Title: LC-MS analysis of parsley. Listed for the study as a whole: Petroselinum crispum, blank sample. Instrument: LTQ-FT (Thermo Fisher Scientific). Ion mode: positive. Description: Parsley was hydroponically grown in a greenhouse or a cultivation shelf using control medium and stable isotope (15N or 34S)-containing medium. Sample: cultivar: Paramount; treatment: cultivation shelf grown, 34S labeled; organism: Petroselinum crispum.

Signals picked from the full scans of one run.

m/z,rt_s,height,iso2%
265.015,568,2.2e5,-
265.016,584,3.3e5,27
280.993,590,1.6e5,-
242.000,592,1.8e5,-
542.733,644,5.0e5,50
290.848,644,4.0e5,-
458.771,644,3.7e5,42
374.809,644,3.0e5,34
626.695,644,2.3e5,59
710.657,644,1.6e5,67
634.647,649,1.6e5,45
466.723,651,2.4e5,-
550.685,651,2.2e5,48
382.762,654,2.9e5,-
474.676,656,2.5e5,-
298.800,656,2.5e5,-
558.637,656,2.5e5,43
642.599,656,1.4e5,-
436.720,658,1.7e5,-
626.694,671,4.1e5,54
544.731,671,3.8e5,16
710.656,671,2.6e5,-
712.655,671,1.8e5,14
794.619,671,1.6e5,70
380.775,679,3.5e5,-
464.737,679,3.2e5,-
342.819,679,2.3e5,-
516.709,679,1.6e5,-
432.747,679,1.4e5,-
594.705,679,1.4e5,-
684.633,679,1.4e5,-
632.661,681,1.7e5,52
716.622,681,1.6e5,67
548.699,681,1.5e5,36
206.886,690,2.6e5,-
290.848,691,1.3e6,27
510.785,691,2.4e5,32
594.747,691,1.7e5,-
678.709,691,1.7e5,-
426.824,691,1.4e5,24
